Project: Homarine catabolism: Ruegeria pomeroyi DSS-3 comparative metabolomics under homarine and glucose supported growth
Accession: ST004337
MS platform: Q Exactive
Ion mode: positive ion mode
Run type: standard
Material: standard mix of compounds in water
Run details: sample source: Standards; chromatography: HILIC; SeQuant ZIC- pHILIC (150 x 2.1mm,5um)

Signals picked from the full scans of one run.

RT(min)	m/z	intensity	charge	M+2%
17.63	60.065	1.2e6	-	-
17.64	97.992	5.8e5	-	-
17.72	60.058	3.6e5	-	-
18.00	118.065	5.9e5	-	-
18.05	60.058	3.3e5	-	-
18.08	165.067	8.3e5	-	-
18.16	118.065	5.3e5	-	-
18.20	60.058	3.5e5	-	-
18.33	60.058	3.3e5	-	-
18.42	122.007	2.8e5	-	-
18.51	104.071	3.4e5	-	-
18.89	60.058	3.2e5	-	-
19.12	60.058	2.9e5	-	-
19.28	60.058	2.9e5	-	-
19.42	60.058	3.4e5	-	-
19.45	118.065	5.1e5	-	-
19.59	147.113	4.2e5	-	-
19.98	118.065	4.4e5	-	-
20.18	60.058	3.0e5	-	-
20.37	60.058	3.0e5	-	-
20.41	118.065	4.4e5	-	-
20.51	104.071	2.9e5	-	-
20.60	175.119	2.5e6	1	-
20.60	118.065	4.7e5	-	-
20.63	60.058	3.0e5	-	-
20.88	118.065	4.6e5	-	-
20.91	60.058	2.9e5	-	-
21.30	60.058	2.9e5	-	-
21.35	118.065	5.4e5	-	-
21.50	118.065	5.6e5	-	-
21.66	118.065	5.1e5	-	-
21.78	118.065	5.1e5	-	-
21.87	60.058	2.8e5	-	-
22.03	118.065	4.7e5	-	-
22.07	60.058	2.9e5	-	-
22.17	118.065	5.2e5	-	-
22.29	60.058	3.0e5	-	-
22.37	118.065	4.7e5	-	-
22.42	60.058	2.8e5	-	-
22.54	118.065	4.8e5	-	-
22.96	118.065	5.1e5	-	-
23.13	118.065	5.3e5	-	-
23.16	164.067	8.6e6	1	14
23.16	139.018	2.2e6	-	-
23.16	180.044	1.0e6	-	-
23.16	165.067	8.8e5	1	-
23.16	197.008	4.6e5	-	-
23.16	199.042	3.1e5	1	27
23.17	123.041	7.5e6	1	-
23.17	181.031	6.3e5	-	-
23.25	125.038	1.1e6	-	-
23.25	166.046	5.4e5	1	-
23.31	118.065	5.7e5	-	-
23.33	124.041	9.6e5	-	-
23.39	118.065	5.9e5	-	-
23.46	101.071	3.0e5	-	-
23.54	74.061	6.1e5	-	-
23.66	151.035	4.1e5	-	-
23.75	95.050	3.1e5	-	-
23.80	118.065	8.9e5	-	-
23.96	95.050	4.5e5	-	-
24.03	104.071	3.0e5	-	-
24.08	94.046	6.6e5	-	-
24.11	97.992	1.2e6	-	-
24.13	95.050	4.7e5	-	-
24.14	76.040	2.8e5	-	-
24.28	87.056	7.3e5	-	-
24.30	142.052	4.4e5	-	-
24.39	141.051	3.4e6	1	-
24.39	97.077	3.3e5	-	-
24.45	82.014	5.3e5	-	-
24.49	95.050	5.7e5	-	-
24.51	61.049	6.1e5	-	-
24.59	76.040	5.7e5	-	-
24.59	95.050	5.6e5	-	-
24.62	143.049	5.2e5	-	-
24.62	116.002	4.1e5	-	-
24.63	182.078	1.7e6	1	14
24.63	73.040	7.3e5	-	-
24.63	159.062	6.1e5	1	17
24.63	157.029	4.6e5	-	-
24.68	95.050	6.1e5	-	-
24.70	212.095	7.0e5	-	-
24.73	88.076	4.1e5	-	-
24.74	104.071	4.3e5	-	-
24.82	126.103	9.2e5	-	-
24.82	118.035	5.5e5	-	-
24.84	142.098	3.5e5	-	-
24.87	94.046	6.1e5	-	-
24.89	74.097	8.9e5	-	-
24.90	95.050	6.6e5	-	-
24.92	100.025	1.4e6	1	16
24.98	74.061	2.5e7	1	-
24.98	87.092	2.0e7	-	-
24.98	85.077	1.8e7	1	-
24.98	103.087	1.4e7	1	-
24.98	119.082	1.1e7	-	-
24.98	75.056	6.1e6	-	-
24.98	128.118	5.9e6	-	-
24.98	100.087	2.6e6	-	-
24.98	76.040	2.5e6	-	-
24.98	130.098	2.2e6	-	-
24.98	89.071	1.3e6	-	-
24.98	70.066	1.3e6	-	-
24.98	90.056	1.1e6	-	-
24.98	76.076	7.7e5	-	-
24.98	135.077	7.2e5	-	-
24.98	86.084	6.7e5	-	-
24.98	91.051	4.0e5	-	-
24.98	169.108	3.9e5	-	-
24.98	133.061	3.9e5	-	-
24.98	130.134	3.8e5	-	-
24.98	141.113	3.4e5	-	-
24.98	149.092	3.2e5	-	-
